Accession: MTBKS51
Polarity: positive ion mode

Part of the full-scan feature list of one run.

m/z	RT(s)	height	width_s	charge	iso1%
355.285	1006	4.0e1	5	-	-
816.598	1006	4.0e1	5	-	-
487.374	1006	1.2e2	18	-	-
700.549	1006	1.1e2	8	-	-
700.657	1006	5.9e1	6	-	-
660.493	1006	5.4e1	3	-	-
458.362	1006	4.8e1	6	-	-
667.669	1006	4.4e1	5	-	-
444.344	1006	4.2e1	3	-	-
528.546	1006	3.7e1	7	-	-
452.402	1007	1.5e2	16	-	-
482.395	1007	1.5e2	5	-	-
674.631	1007	1.4e2	15	1	51
569.467	1007	1.2e2	5	-	-
704.668	1007	9.9e1	6	-	-
459.345	1007	9.0e1	8	-	-
672.615	1007	1.2e2	19	-	-
467.420	1007	9.7e1	5	-	-
443.328	1007	9.3e1	19	-	-
706.696	1007	5.7e1	3	-	-
584.593	1007	5.6e1	14	-	-
504.432	1008	1.5e2	3	-	-
424.359	1008	1.3e2	8	-	-
647.607	1008	1.0e2	13	-	-
497.468	1008	9.3e1	12	-	-
380.318	1008	9.0e1	15	-	-
624.517	1008	7.8e1	8	-	-
659.495	1008	6.7e1	10	-	-
716.530	1008	6.0e1	4	-	-
409.354	1008	4.1e1	7	-	-
850.225	1008	1.0e2	5	1	82
423.352	1008	9.5e1	3	-	-
514.412	1008	8.5e1	5	-	-
442.426	1008	5.5e1	8	-	-
853.219	1008	4.8e1	4	-	-
485.481	1008	4.4e1	7	-	-
633.582	1009	1.5e2	12	-	-
654.572	1009	1.4e2	10	-	-
451.381	1009	1.1e2	5	-	-
631.572	1009	1.1e2	3	-	-
702.521	1009	1.0e2	11	-	-
746.553	1009	1.0e2	20	-	-
726.625	1009	9.7e1	6	-	-
597.592	1009	9.7e1	7	-	-
421.343	1009	6.9e1	8	-	-
434.363	1009	6.6e1	13	-	-
217.106	1009	6.4e1	11	-	-
471.356	1009	6.1e1	2	-	-
395.335	1009	5.7e1	8	-	-
291.250	1009	5.2e1	14	-	-
761.562	1009	4.4e1	3	-	-
698.598	1009	1.5e2	24	-	-
609.586	1009	1.4e2	6	-	-
392.293	1009	1.2e2	13	-	-
393.306	1009	1.2e2	9	-	-
437.375	1009	9.6e1	10	-	-
411.358	1009	8.8e1	13	-	-
616.452	1009	8.6e1	12	-	-
611.606	1009	8.4e1	4	-	-
582.477	1009	8.2e1	3	-	-
652.546	1009	7.6e1	5	-	-
527.520	1009	7.6e1	9	-	-
680.688	1009	7.0e1	4	-	-
513.511	1009	6.7e1	4	-	-
789.603	1009	4.7e1	3	-	-
409.344	1009	4.7e1	3	-	-
664.640	1010	1.4e2	14	-	-
702.533	1010	1.1e2	5	-	-
587.506	1010	9.9e1	7	-	-
746.562	1010	8.9e1	10	-	-
696.617	1010	8.4e1	4	-	-
659.616	1010	7.7e1	3	-	-
497.373	1010	6.2e1	9	-	-
397.327	1010	5.9e1	4	-	-
723.607	1010	5.3e1	4	-	-
653.637	1010	5.3e1	4	-	-
336.289	1010	3.9e1	4	-	-
553.526	1010	1.4e2	4	-	-
441.367	1010	1.3e2	6	-	-
475.387	1010	1.1e2	6	-	-
462.390	1010	1.1e2	41	-	-
448.376	1010	1.0e2	10	-	-
497.476	1010	9.3e1	7	-	-
408.351	1010	8.0e1	34	-	-
624.624	1011	1.3e2	9	-	-
509.465	1011	1.3e2	4	-	-
676.648	1011	1.2e2	4	1	56
423.348	1011	9.8e1	6	-	-
403.297	1011	6.7e1	21	-	-
368.311	1011	5.6e1	4	-	-
399.297	1011	5.6e1	4	-	-
541.128	1011	5.6e1	3	-	-
313.231	1011	5.3e1	12	-	-
621.595	1011	1.5e2	9	-	-
503.412	1011	1.2e2	6	-	-
467.414	1011	1.1e2	9	-	-
611.174	1011	1.0e2	10	-	-
666.667	1011	1.0e2	13	-	-
583.576	1011	9.6e1	4	-	-
663.639	1011	9.4e1	2	-	-
471.362	1011	6.7e1	6	-	-
419.326	1011	6.6e1	8	-	-
679.432	1011	4.7e1	6	-	-
681.665	1011	4.0e1	3	-	-
786.593	1011	4.0e1	4	-	-
561.501	1012	1.5e2	9	-	-
585.496	1012	1.3e2	4	-	-
357.260	1012	1.2e2	10	-	-
525.504	1012	1.2e2	5	-	-
692.676	1012	9.5e1	14	-	-
394.335	1012	8.7e1	11	-	-
550.174	1012	8.1e1	5	-	-
460.372	1012	7.5e1	12	-	-
102.090	1012	7.1e1	20	-	-
645.496	1012	6.9e1	5	-	-
417.299	1012	5.9e1	4	-	-
427.389	1012	5.0e1	9	-	-
493.438	1012	1.3e2	14	-	-
491.411	1012	1.3e2	4	-	-
507.455	1012	1.3e2	10	-	-
490.422	1012	1.3e2	7	-	-
498.493	1012	1.1e2	8	-	-
744.575	1012	8.1e1	6	-	-
421.341	1012	6.1e1	2	-	-
420.352	1012	6.0e1	22	-	-
412.382	1012	5.7e1	19	-	-
398.360	1012	3.9e1	3	-	-
481.435	1013	1.2e2	7	-	-
625.628	1013	7.1e1	5	-	-
527.528	1013	7.0e1	4	-	-
612.177	1013	6.9e1	5	-	-
718.683	1013	6.9e1	7	-	-
377.299	1013	5.6e1	3	-	-
687.637	1013	5.6e1	4	-	-
567.545	1013	1.5e2	6	-	-
595.578	1013	1.5e2	6	-	-
547.480	1013	1.4e2	21	-	-
586.517	1013	1.4e2	5	-	-
439.384	1013	9.4e1	11	-	-
541.533	1013	7.8e1	7	-	-
446.340	1013	7.2e1	4	-	-
702.667	1013	6.8e1	13	-	-
665.651	1013	6.1e1	6	-	-
751.500	1013	5.4e1	6	-	-
703.531	1014	8.7e1	10	-	-
677.642	1014	7.1e1	5	-	-
407.333	1014	6.3e1	13	-	-
790.587	1014	6.0e1	12	-	-
717.541	1014	5.8e1	3	-	-
663.449	1014	5.8e1	6	-	-
505.432	1014	1.3e2	21	-	-
531.447	1014	1.1e2	3	-	-
706.699	1014	6.8e1	3	-	-
718.539	1014	4.8e1	4	-	-
705.696	1014	3.7e1	4	-	-
455.391	1015	1.3e2	7	-	-
654.580	1015	1.1e2	7	-	-
502.423	1015	1.0e2	5	-	-
484.473	1015	9.0e1	6	-	-
555.548	1015	8.2e1	4	-	-
655.571	1015	8.2e1	5	-	-
486.387	1015	7.9e1	9	-	-
683.565	1015	7.3e1	3	-	-
705.672	1015	6.4e1	14	-	-
665.555	1015	5.9e1	4	-	-
483.372	1015	5.8e1	6	-	-
357.258	1015	1.2e2	9	-	-
663.631	1015	9.1e1	4	-	-
371.291	1015	8.5e1	3	-	-
453.402	1015	8.5e1	5	-	-
706.684	1015	7.4e1	6	-	-
713.614	1015	7.3e1	5	-	-
513.506	1015	6.8e1	7	-	-
542.552	1015	6.5e1	12	-	-
758.585	1015	5.8e1	7	-	-
444.341	1015	5.4e1	9	-	-
382.329	1015	5.3e1	10	-	-
432.346	1015	3.2e1	7	-	-
558.485	1016	1.4e2	5	-	-
491.419	1016	1.2e2	6	-	-
682.606	1016	1.1e2	8	-	-
710.619	1016	8.9e1	6	-	-
422.364	1016	8.5e1	14	-	-
415.293	1016	8.3e1	11	-	-
639.524	1016	8.3e1	3	-	-
556.553	1016	6.9e1	6	-	-
413.269	1016	6.4e1	8	-	-
754.641	1016	6.3e1	6	-	-
434.359	1016	5.8e1	6	-	-
742.675	1016	5.3e1	5	-	-
577.390	1016	5.2e1	4	-	-
763.533	1016	5.2e1	3	-	-
488.408	1016	1.0e2	9	-	-
435.361	1016	7.6e1	7	-	-
555.436	1016	7.5e1	7	-	-
354.287	1016	6.7e1	9	-	-
368.304	1016	4.8e1	4	-	-
688.642	1017	1.1e2	8	1	50
624.625	1017	1.1e2	5	-	-
789.440	1017	1.1e2	3	-	-
